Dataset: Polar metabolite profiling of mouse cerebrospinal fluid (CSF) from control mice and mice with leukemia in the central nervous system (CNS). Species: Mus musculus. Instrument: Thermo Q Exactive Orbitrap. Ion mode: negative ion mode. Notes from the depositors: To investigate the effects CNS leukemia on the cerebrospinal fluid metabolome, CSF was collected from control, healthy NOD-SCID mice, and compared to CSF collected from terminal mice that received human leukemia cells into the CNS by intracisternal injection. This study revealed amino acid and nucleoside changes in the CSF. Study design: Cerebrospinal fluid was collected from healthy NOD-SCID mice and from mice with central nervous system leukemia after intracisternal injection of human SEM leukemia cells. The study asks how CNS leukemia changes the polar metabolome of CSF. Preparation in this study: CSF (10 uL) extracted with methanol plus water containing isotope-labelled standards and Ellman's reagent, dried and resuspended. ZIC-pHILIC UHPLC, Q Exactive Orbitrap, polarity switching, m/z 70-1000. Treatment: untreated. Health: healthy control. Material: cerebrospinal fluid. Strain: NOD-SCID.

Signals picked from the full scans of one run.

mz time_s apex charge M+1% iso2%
584.937 234 7.5e6 1 29 -
117.019 235 1.1e7 - - -
110.991 236 3.1e7 - - -
186.957 238 8.3e6 - - -
139.989 241 1.2e7 - - -
110.991 243 3.5e7 - - -
107.991 244 1.8e7 - - -
153.992 244 7.1e6 - - -
153.993 246 8.7e6 - - -
110.991 249 4.1e7 - - -
139.989 249 1.6e7 - - -
124.994 257 1.3e7 - - -
140.982 258 1.5e7 - - -
229.959 263 8.4e6 - - -
139.989 265 2.2e7 - - -
153.992 265 1.2e7 - - -
110.991 268 5.0e7 - - -
217.987 268 6.8e6 - - -
154.985 271 1.3e7 - - -
152.989 273 2.3e8 - - -
122.991 274 6.1e7 - - -
230.981 274 7.6e6 - - -
200.018 276 2.3e7 - - -
124.994 276 9.8e6 - - -
257.971 279 1.7e7 - - -
301.011 279 1.1e7 - - -
139.989 281 2.5e7 - - -
257.968 281 2.1e7 - - -
257.993 281 1.6e7 - - -
199.010 282 1.6e7 - - -
135.986 282 7.4e6 - - -
153.992 284 9.6e6 - - -
151.981 285 8.0e6 - - -
352.981 287 6.0e6 - - -
204.979 289 6.2e6 - - -
122.991 292 5.8e7 - - -
259.977 293 2.5e8 - - -
153.992 293 8.4e6 - - -
261.981 295 2.7e7 - - -
154.985 295 1.0e7 - - -
257.996 296 1.8e7 - - -
259.984 296 3.0e8 - - -
273.976 296 5.5e7 - - -
139.989 296 2.6e7 - - -
227.005 296 1.9e7 - - -
205.987 296 1.3e7 - - -
244.973 296 8.1e6 - - -
203.995 296 7.4e6 - - -
185.969 296 6.3e6 - - -
110.991 298 4.5e7 - - -
398.957 298 8.0e6 - - -
89.024 300 9.5e6 - - -
231.990 301 2.7e7 - - -
172.023 301 9.2e6 - - -
258.000 301 7.6e6 - - -
153.997 303 5.6e8 1 7 5
351.979 303 4.9e7 - - -
242.982 303 1.7e7 - - -
274.980 303 8.9e6 - - -
262.989 303 5.6e6 - - -
350.976 306 3.4e8 - - -
199.983 306 1.1e7 - - -
353.974 308 6.5e6 - - -
89.024 309 7.0e7 - - -
110.991 309 4.6e7 - - -
197.977 309 2.2e7 - - -
87.883 309 1.9e7 - - -
71.014 309 1.6e7 - - -
105.019 309 1.2e7 - - -
233.982 309 1.2e7 - - -
216.979 309 7.8e6 - - -
151.981 309 6.6e6 - - -
791.000 309 6.3e6 - - -
91.040 311 3.6e8 1 3 -
229.987 311 2.7e8 - - -
196.979 311 2.3e8 2 13 -
198.990 311 1.9e7 - - -
171.988 311 1.0e7 - - -
171.015 311 7.1e6 - - -
257.982 312 2.8e9 1 13 -
260.981 312 3.4e7 - - -
275.980 312 6.1e7 - - -
183.088 312 3.9e7 - - -
153.992 314 1.0e7 - - -
275.973 314 5.6e6 - - -
174.984 316 3.2e7 - - -
191.073 316 6.6e6 - - -
245.982 316 6.4e6 - - -
138.986 317 3.7e8 - - -
197.987 317 2.2e8 - - -
169.992 317 2.2e8 - - -
124.994 317 1.1e7 - - -
306.967 317 5.7e6 - - -
303.975 318 4.4e7 1 17 -
352.971 319 3.2e7 - - -
395.000 319 9.5e6 - - -
138.020 320 2.9e7 1 10 -
153.992 320 8.5e6 - - -
394.924 320 6.1e6 - - -
123.994 320 5.7e6 - - -
230.990 322 3.4e7 - - -
260.987 322 2.7e7 - - -
231.983 322 2.6e7 - - -
232.974 322 2.4e7 - - -
213.992 322 2.0e7 - - -
394.987 322 2.0e7 - - -
170.995 322 1.6e7 - - -
309.985 322 9.4e6 - - -
398.968 323 8.2e6 - - -
139.989 323 2.6e7 - - -
147.030 323 1.4e7 - - -
257.963 323 7.8e6 - - -
308.991 325 1.2e7 - - -
308.981 327 7.0e7 - - -
261.996 328 6.1e6 - - -
140.982 330 2.1e7 - - -
123.999 330 1.1e7 - - -
153.992 330 9.5e6 - - -
153.992 330 7.9e6 - - -
394.944 331 2.5e7 - - -
395.968 333 6.6e8 - - -
397.964 333 5.1e7 - - -
321.985 333 1.1e7 - - -
394.931 333 1.0e7 - - -
394.993 333 2.9e7 - - -
307.989 334 8.8e7 - - -
106.996 335 1.4e7 - - -
98.743 335 7.1e6 - - -
260.993 336 3.4e7 - - -
277.975 336 7.3e6 - - -
394.966 338 4.1e9 - - -
790.942 338 7.9e8 1 36 24
306.986 338 7.1e8 - - -
396.960 338 3.4e8 - - -
276.988 338 3.6e7 - - -
87.885 338 3.1e7 - - -
277.996 338 9.8e6 1 23 -
153.993 338 9.7e6 - - -
87.996 338 9.6e6 - - -
151.981 338 7.6e6 - - -
154.985 339 9.9e6 - - -
122.991 341 5.9e7 - - -
228.013 341 2.6e7 1 17 -
215.995 341 6.4e6 - - -
293.052 342 1.4e7 - - -
269.039 342 1.4e7 - - -
272.002 342 9.9e6 - - -
305.052 342 9.0e6 1 15 -
71.014 346 9.8e6 - - -
153.992 347 6.4e6 - - -
105.019 349 1.7e7 - - -
117.036 349 6.6e6 - - -
759.973 349 6.6e6 1 43 -
89.024 350 2.9e8 - - -
91.040 350 1.5e8 1 3 -
71.014 350 1.4e7 - - -
758.970 354 1.4e7 - - -
129.019 354 8.0e6 - - -
89.024 355 3.7e8 - - -
135.030 360 2.4e7 - - -
137.105 362 6.4e6 - - -
129.019 363 1.0e7 - - -
275.013 366 3.4e7 - - -
363.997 366 8.5e6 - - -
135.030 368 2.0e7 - - -
362.993 373 4.9e7 - - -
129.019 376 9.8e6 - - -
135.030 377 2.1e7 - - -
90.028 382 1.3e7 - - -
129.019 382 9.2e6 - - -
145.014 390 9.6e6 1 8 -
89.024 392 3.4e8 - - -
187.042 392 8.5e7 1 6 -
135.030 392 2.1e7 - - -
186.046 392 2.0e7 - - -
145.014 398 9.8e6 - - -
261.042 401 1.4e7 1 9 2
223.082 401 7.0e6 1 10 -
89.024 406 1.9e8 - - -
177.041 407 6.1e6 - - -
163.025 409 9.0e6 - - -
153.997 417 3.3e7 - - -
135.030 419 1.8e7 - - -
307.048 427 5.6e6 1 10 2
335.043 428 3.2e7 1 12 -
163.025 428 3.2e7 1 5 -
75.009 428 2.6e7 - - -
334.047 428 7.4e6 - - -
323.062 429 1.0e7 1 16 3
364.992 430 7.6e8 1 15 9
173.009 430 1.5e8 1 7 -
128.035 430 2.6e7 1 5 -
321.001 430 2.1e7 1 12 10
257.982 430 1.4e7 1 16 9
111.009 430 1.2e7 1 7 -
291.053 430 9.9e6 1 9 -
377.037 430 8.1e6 1 14 -
301.057 430 7.4e6 1 12 4
730.993 430 5.8e6 - - -
520.964 431 9.5e6 1 20 13
